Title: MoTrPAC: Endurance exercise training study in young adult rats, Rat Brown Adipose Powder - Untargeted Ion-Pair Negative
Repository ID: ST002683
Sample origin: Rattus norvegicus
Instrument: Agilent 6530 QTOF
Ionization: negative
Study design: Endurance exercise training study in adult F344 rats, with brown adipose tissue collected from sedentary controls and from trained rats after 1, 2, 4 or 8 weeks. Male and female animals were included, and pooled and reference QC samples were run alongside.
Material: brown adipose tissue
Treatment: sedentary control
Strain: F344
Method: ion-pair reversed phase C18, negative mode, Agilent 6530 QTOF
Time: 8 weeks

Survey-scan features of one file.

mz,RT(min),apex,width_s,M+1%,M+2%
1134.999,14.28,3.8e3,13,-,-
1195.004,14.28,3.5e3,8,98,99
1098.993,14.28,3.4e3,26,91,-
1156.997,14.28,3.2e3,31,-,-
1156.012,14.28,3.2e3,30,-,-
1108.992,14.28,3.1e3,28,-,-
1178.998,14.28,3.1e3,16,-,-
1134.010,14.28,3.1e3,33,-,-
1144.997,14.28,3.0e3,29,107,-
1084.996,14.28,3.0e3,31,-,-
1088.004,14.28,3.0e3,36,-,-
1082.000,14.28,2.9e3,39,104,-
1000.986,14.28,2.9e3,11,-,-
1046.992,14.28,2.8e3,30,-,-
1066.990,14.28,2.6e3,31,-,-
516.231,14.28,2.6e3,5,-,-
686.177,14.28,2.3e3,8,-,-
434.268,14.30,7.0e3,6,25,-
572.287,14.30,6.5e3,28,47,-
494.259,14.30,4.8e3,8,-,-
1163.002,14.30,4.1e3,28,-,-
1136.997,14.30,3.2e3,30,-,-
1187.012,14.30,3.1e3,13,-,-
1077.999,14.30,3.1e3,39,-,-
1072.992,14.30,3.1e3,25,-,-
1110.017,14.30,3.0e3,19,94,-
1050.993,14.30,2.9e3,32,-,-
1034.992,14.30,2.9e3,21,-,-
1025.997,14.30,2.9e3,34,85,98
1014.000,14.30,2.9e3,42,101,-
1138.017,14.30,2.8e3,9,-,-
1018.002,14.30,2.8e3,39,-,-
1018.990,14.30,2.7e3,28,-,-
1014.234,14.30,2.6e3,6,-,-
1003.995,14.30,2.5e3,28,96,-
963.997,14.30,2.5e3,37,-,-
1002.996,14.30,2.5e3,20,-,-
1016.996,14.30,2.5e3,31,-,-
946.214,14.30,2.5e3,15,-,-
965.999,14.30,2.5e3,37,92,86
970.989,14.30,2.4e3,16,-,-
988.986,14.30,2.3e3,27,-,-
957.997,14.30,2.2e3,26,-,-
986.994,14.30,2.2e3,11,-,-
968.987,14.30,2.1e3,21,-,-
231.934,14.32,6.8e3,38,-,-
484.255,14.32,5.1e3,25,38,-
1122.972,14.32,4.7e3,23,-,-
1124.008,14.32,3.4e3,9,-,-
1114.992,14.32,3.2e3,22,-,-
1171.001,14.32,3.2e3,16,-,-
1010.001,14.32,2.8e3,43,-,-
999.998,14.32,2.8e3,38,-,-
1026.011,14.32,2.6e3,11,-,-
1022.990,14.32,2.5e3,27,-,-
998.990,14.32,2.4e3,28,-,-
942.006,14.32,2.3e3,37,-,-
985.996,14.32,2.2e3,36,-,-
938.996,14.32,2.1e3,9,-,-
919.999,14.32,2.1e3,9,-,-
1037.986,14.33,6.2e3,27,53,-
266.201,14.33,5.4e3,6,-,-
1130.009,14.33,3.3e3,35,94,93
1172.996,14.33,3.2e3,30,98,-
1080.982,14.33,3.2e3,22,-,-
1072.003,14.33,3.2e3,37,-,-
1104.996,14.33,3.1e3,26,-,-
1098.006,14.33,3.1e3,36,-,-
1136.013,14.33,3.1e3,37,-,-
1057.999,14.33,3.1e3,19,-,-
1158.011,14.33,3.0e3,39,-,-
1090.995,14.33,3.0e3,28,-,-
329.193,14.33,2.7e3,5,-,-
943.996,14.33,2.5e3,31,-,-
992.986,14.33,2.3e3,40,-,-
937.996,14.33,2.2e3,36,-,-
979.981,14.35,9.5e3,44,41,-
972.229,14.35,4.5e3,9,50,-
494.271,14.35,4.4e3,11,-,-
1142.998,14.35,3.5e3,30,-,-
1118.005,14.35,3.4e3,15,-,-
1054.004,14.35,3.4e3,36,-,-
1160.008,14.35,3.3e3,35,-,-
1182.014,14.35,3.2e3,32,-,-
1140.006,14.35,3.1e3,28,-,-
1102.007,14.35,3.1e3,34,-,-
1066.004,14.35,3.1e3,38,-,-
1154.008,14.35,3.1e3,40,-,-
1110.005,14.35,3.0e3,37,101,-
998.003,14.35,3.0e3,36,-,-
1032.001,14.35,3.0e3,38,-,-
1011.996,14.35,2.9e3,25,-,-
1036.005,14.35,2.9e3,12,-,-
954.003,14.35,2.8e3,23,-,-
1052.989,14.35,2.8e3,18,-,-
1030.003,14.35,2.8e3,34,-,-
1048.994,14.35,2.8e3,30,97,-
971.998,14.35,2.8e3,15,-,-
995.993,14.35,2.8e3,33,-,-
1096.010,14.35,2.7e3,5,-,-
994.987,14.35,2.7e3,30,-,-
918.981,14.35,2.5e3,16,-,-
955.996,14.35,2.4e3,41,-,-
1070.002,14.37,3.3e3,32,-,-
1190.014,14.37,3.2e3,42,-,-
1164.011,14.37,3.1e3,39,-,-
100.931,14.37,2.8e3,56,-,-
1170.010,14.37,2.8e3,44,-,-
977.993,14.37,2.8e3,15,-,-
973.998,14.37,2.6e3,38,-,-
984.986,14.37,2.3e3,34,-,-
954.990,14.37,2.2e3,31,-,-
538.274,14.38,8.5e3,7,26,-
560.256,14.38,5.1e3,8,32,-
1198.012,14.38,3.4e3,39,-,-
1192.011,14.38,3.2e3,26,-,-
520.058,14.38,3.2e3,5,-,-
1042.000,14.38,3.2e3,22,-,-
1180.012,14.38,3.2e3,40,-,-
1074.004,14.38,3.2e3,36,-,-
1120.007,14.38,3.2e3,41,-,-
1090.006,14.38,3.1e3,39,-,-
1046.000,14.38,3.1e3,35,-,-
1108.005,14.38,3.1e3,31,-,-
1023.997,14.38,3.1e3,23,-,-
1086.993,14.38,3.0e3,28,-,-
1176.012,14.38,3.0e3,38,-,-
1022.003,14.38,3.0e3,36,-,-
690.007,14.38,2.8e3,4,-,-
1074.991,14.38,2.7e3,31,106,-
1005.995,14.38,2.6e3,34,-,-
959.997,14.38,2.5e3,34,-,-
730.205,14.38,2.5e3,6,-,-
472.308,14.38,2.4e3,6,42,-
964.986,14.38,2.3e3,30,-,-
927.993,14.38,2.1e3,40,76,110
1126.006,14.40,3.4e3,32,-,-
1084.002,14.40,3.2e3,37,-,-
1188.010,14.40,3.2e3,45,-,-
1116.010,14.40,3.1e3,26,-,-
1128.010,14.40,3.1e3,41,-,-
1152.007,14.40,3.1e3,38,-,-
993.997,14.40,3.1e3,36,-,-
1114.008,14.40,3.0e3,38,-,-
1102.999,14.40,3.0e3,32,106,-
307.144,14.40,2.9e3,5,-,-
969.997,14.40,2.5e3,38,-,-
586.302,14.40,2.3e3,16,-,-
961.998,14.40,2.3e3,37,-,-
389.294,14.42,6.4e3,44,32,-
1061.909,14.42,6.3e3,13,-,-
440.140,14.42,4.4e3,5,-,-
1018.269,14.42,4.2e3,7,-,-
1150.010,14.42,3.6e3,32,-,-
1148.009,14.42,3.5e3,38,-,-
1106.006,14.42,3.5e3,32,-,-
1051.999,14.42,3.4e3,33,-,-
1080.005,14.42,3.3e3,36,-,-
1142.010,14.42,3.2e3,38,-,-
1162.006,14.42,3.2e3,35,-,-
1122.005,14.42,3.2e3,36,-,-
1034.002,14.42,3.1e3,37,-,-
1096.005,14.42,3.0e3,19,-,-
1016.001,14.42,3.0e3,30,-,-
987.997,14.42,2.8e3,33,-,-
977.982,14.42,2.7e3,11,-,-
1068.006,14.42,2.7e3,36,-,-
933.993,14.42,2.3e3,32,-,-
1094.983,14.42,2.3e3,7,-,-
939.998,14.42,2.1e3,20,-,-
503.295,14.43,7.3e3,5,38,-
309.141,14.43,5.7e3,13,-,-
1146.878,14.43,4.6e3,10,-,-
553.066,14.43,4.6e3,9,52,-
1048.005,14.43,3.4e3,30,-,-
1168.012,14.43,3.1e3,38,-,-
1019.997,14.43,3.1e3,37,-,-
1178.010,14.43,3.0e3,33,-,-
1040.001,14.43,2.9e3,37,-,-
1144.009,14.43,2.9e3,44,-,-
1060.001,14.43,2.8e3,25,-,-
360.135,14.43,2.5e3,5,-,-
1168.989,14.43,2.5e3,8,-,-
1100.987,14.43,2.5e3,5,-,-
566.288,14.43,2.3e3,5,-,-
951.993,14.43,2.3e3,40,-,-
947.991,14.43,2.3e3,18,84,-
944.984,14.43,2.1e3,11,96,-
948.236,14.45,9.0e3,7,52,22
520.267,14.45,7.2e3,5,-,-
1166.007,14.45,3.5e3,39,-,-
970.218,14.45,3.3e3,10,-,-
1184.010,14.45,3.2e3,39,-,-
1194.012,14.45,3.1e3,41,-,-
1007.999,14.45,2.8e3,29,-,-
990.001,14.45,2.8e3,36,-,-
893.988,14.45,2.1e3,12,-,-
503.362,14.46,8.8e3,4,34,-
787.218,14.46,7.8e3,8,38,-
957.166,14.46,6.7e3,7,40,23
702.244,14.46,6.2e3,7,46,-
617.270,14.46,6.1e3,7,-,-
1042.139,14.46,5.9e3,8,44,-
595.289,14.46,4.8e3,7,-,-
1127.112,14.46,4.8e3,8,51,-
618.273,14.46,4.1e3,6,39,-
1172.006,14.46,3.4e3,34,-,-
365.220,14.46,3.0e3,4,-,-
991.995,14.46,2.8e3,43,-,-
1155.003,14.46,2.7e3,13,-,-
974.987,14.46,2.5e3,35,-,-
873.195,14.46,2.5e3,6,-,-
126.983,14.46,2.1e3,26,-,-
976.940,14.48,8.5e3,9,-,-
379.143,14.48,3.6e3,5,-,-
1086.006,14.48,3.3e3,36,-,-
556.268,14.48,2.3e3,13,-,-
1197.007,14.48,2.1e3,13,-,-
794.924,14.50,5.5e3,5,-,-
472.322,14.50,5.2e3,4,33,-
1061.993,14.50,3.5e3,13,-,-
512.289,14.50,2.8e3,11,-,-
1153.001,14.50,2.3e3,14,-,-
981.988,14.51,2.8e3,9,-,-
1058.005,14.51,2.8e3,15,-,-
1001.996,14.51,2.5e3,17,-,-
1195.007,14.51,2.3e3,15,-,-
1044.296,14.53,9.7e3,6,56,23
328.185,14.53,3.7e3,35,-,-
494.317,14.53,3.3e3,17,-,-
388.233,14.55,7.5e3,5,-,-
498.326,14.55,5.2e3,8,-,-
496.293,14.55,4.9e3,19,-,-
756.225,14.55,4.7e3,5,-,-
671.250,14.55,4.0e3,5,-,-
1066.277,14.55,3.5e3,6,-,-
291.187,14.55,3.1e3,5,-,-
1122.981,14.55,2.9e3,9,-,-
841.202,14.55,2.6e3,5,-,-
1068.294,14.55,2.6e3,4,-,-
1011.149,14.55,2.3e3,4,-,-
919.992,14.55,2.3e3,26,-,-
581.314,14.56,5.7e3,4,36,-
501.302,14.56,5.3e3,5,-,-
295.219,14.56,2.9e3,6,-,-
976.000,14.56,2.5e3,14,-,-
967.988,14.56,2.1e3,16,-,-
611.361,14.58,5.1e3,9,50,-
283.230,14.58,4.6e3,5,-,-
853.184,14.58,2.5e3,5,-,-
998.254,14.58,2.5e3,7,-,-
730.596,14.58,2.3e3,8,-,-
529.315,14.60,8.8e3,7,40,-
683.236,14.60,7.2e3,5,30,23
768.213,14.60,4.7e3,7,-,-
489.351,14.60,4.3e3,24,-,-
810.575,14.60,3.8e3,23,36,-
570.312,14.60,3.2e3,35,45,-
822.013,14.60,3.2e3,15,55,-
1109.004,14.60,2.2e3,17,-,-
518.256,14.61,8.9e3,5,27,-
990.966,14.61,6.7e3,14,-,-
279.155,14.61,5.4e3,7,-,-
974.262,14.61,3.9e3,19,66,-
283.252,14.61,2.8e3,8,-,-
697.261,14.61,2.6e3,4,-,-
588.296,14.61,2.5e3,7,-,-
858.158,14.61,2.3e3,4,-,-
1064.004,14.61,2.2e3,17,-,-
505.332,14.63,1.0e4,6,25,-
745.448,14.63,9.3e3,5,41,-
227.196,14.63,9.2e3,6,-,-
652.065,14.63,5.4e3,12,46,-
844.928,14.63,5.3e3,5,-,-
767.430,14.63,4.6e3,5,43,-
754.503,14.63,4.1e3,5,-,-
527.311,14.63,4.1e3,5,-,-
483.113,14.63,3.2e3,9,-,-
937.384,14.63,3.0e3,5,-,-
565.318,14.63,2.7e3,13,-,-
1022.353,14.63,2.4e3,6,-,-
1182.023,14.63,2.2e3,14,-,-
567.089,14.65,6.2e3,10,43,-
1155.162,14.65,4.8e3,9,-,-
776.484,14.65,2.3e3,6,-,-
557.413,14.66,7.4e3,5,43,-
303.157,14.66,5.2e3,4,-,-
1160.917,14.66,3.7e3,15,-,-
374.155,14.66,3.0e3,9,-,-
554.438,14.66,2.9e3,5,-,-
905.987,14.68,7.5e3,19,35,-
323.160,14.68,5.9e3,13,25,-
1075.949,14.68,5.4e3,9,-,-
752.477,14.68,3.0e3,7,62,-
607.362,14.68,2.2e3,9,-,-
393.162,14.70,1.0e4,9,23,-
1000.280,14.70,8.6e3,8,44,-
985.214,14.70,7.6e3,7,53,-
1070.183,14.70,6.0e3,9,54,26
824.533,14.70,5.9e3,8,72,33
734.392,14.70,5.4e3,4,54,-
1020.305,14.70,5.2e3,8,-,-
983.969,14.70,5.1e3,47,-,-
506.191,14.70,4.6e3,4,-,-
1064.431,14.70,4.2e3,7,-,-
578.365,14.70,3.4e3,7,-,-
603.293,14.70,2.9e3,4,-,-
980.467,14.70,2.7e3,5,-,-
275.161,14.70,2.1e3,4,-,-
1149.409,14.70,2.1e3,7,73,-
397.217,14.71,9.3e3,6,-,-
555.289,14.71,3.6e3,5,-,-
493.324,14.71,2.3e3,28,-,-
551.302,14.71,2.2e3,24,-,-
808.574,14.73,9.3e3,23,72,-
789.477,14.73,6.1e3,5,-,-
526.304,14.73,5.7e3,6,-,-
643.274,14.73,5.5e3,5,-,-
811.458,14.73,4.1e3,5,-,-
637.348,14.73,2.6e3,7,-,-
271.222,14.75,8.2e3,8,-,-
567.341,14.75,6.8e3,7,-,-
931.443,14.75,5.2e3,8,36,-
953.423,14.75,4.7e3,8,52,-
474.253,14.75,4.2e3,5,-,-
1038.402,14.75,3.5e3,4,52,-
1123.374,14.75,3.1e3,8,-,-
141.013,14.75,2.7e3,19,-,-
497.303,14.75,2.6e3,5,-,-
470.249,14.78,5.1e3,23,-,-
730.604,14.78,3.5e3,12,53,-
681.253,14.78,2.4e3,9,-,-
1081.696,14.78,2.1e3,7,-,-
571.853,14.80,8.3e3,6,-,-
486.876,14.80,7.9e3,6,-,-
656.831,14.80,6.3e3,6,-,-
741.809,14.80,5.3e3,6,-,-
826.786,14.80,4.8e3,5,-,-
546.300,14.80,4.7e3,6,-,-
1046.346,14.80,3.6e3,6,-,-
911.764,14.80,3.3e3,6,-,-
497.313,14.80,2.5e3,6,-,-
253.217,14.80,2.4e3,9,-,-
493.337,14.80,2.3e3,9,-,-
557.428,14.81,6.4e3,9,-,-
401.899,14.81,6.1e3,12,-,-
829.295,14.81,3.7e3,9,47,-
822.612,14.81,2.7e3,16,-,-
382.131,14.81,2.1e3,16,-,-
531.274,14.85,7.0e3,7,-,-
835.051,14.85,6.5e3,13,-,-
920.027,14.85,5.0e3,13,33,22
535.241,14.85,4.5e3,5,-,-
532.276,14.85,4.2e3,5,-,-
298.157,14.85,4.1e3,25,-,-
605.247,14.85,4.0e3,6,-,-
1005.005,14.85,3.5e3,12,61,-
411.242,14.85,2.8e3,7,-,-
388.181,14.85,2.3e3,8,-,-
328.191,14.86,8.8e3,11,-,-
673.358,14.86,8.7e3,10,39,-
651.377,14.86,8.6e3,10,44,30
826.471,14.86,7.5e3,4,52,21
557.385,14.86,7.3e3,4,-,-
670.234,14.86,5.4e3,6,-,-
755.212,14.86,4.2e3,6,-,-
378.157,14.86,4.0e3,4,-,-
669.297,14.86,3.4e3,6,43,-
295.227,14.86,3.3e3,5,-,-
640.284,14.86,3.1e3,4,-,-
592.306,14.86,2.8e3,5,-,-
844.316,14.86,2.4e3,8,59,-
659.345,14.86,2.4e3,12,-,-
819.504,14.86,2.3e3,4,-,-
933.433,14.86,2.2e3,4,-,-
407.188,14.88,8.2e3,11,29,-
592.253,14.88,4.3e3,4,31,-
225.186,14.88,3.6e3,6,-,-
1019.612,14.88,3.2e3,3,-,-
998.288,14.88,2.9e3,7,-,-
335.191,14.88,2.5e3,4,-,-
646.307,14.88,2.1e3,7,-,-
561.256,14.90,9.7e3,5,28,-
531.348,14.90,9.3e3,6,40,-
588.314,14.90,8.0e3,6,32,-
836.255,14.90,7.9e3,5,-,-
929.495,14.90,5.9e3,6,59,24
503.335,14.90,4.8e3,5,-,-
1014.472,14.90,4.1e3,5,40,-
594.343,14.90,4.0e3,4,-,-
802.471,14.90,3.9e3,6,69,-
646.235,14.90,3.7e3,6,-,-
829.524,14.90,3.4e3,6,-,-
402.261,14.90,2.8e3,7,-,-
673.288,14.90,2.6e3,4,-,-
830.516,14.90,2.5e3,6,55,-
1100.652,14.90,2.3e3,4,-,-
1099.450,14.90,2.2e3,5,61,-
922.357,14.90,2.1e3,5,-,-
750.073,14.91,8.5e3,11,24,14
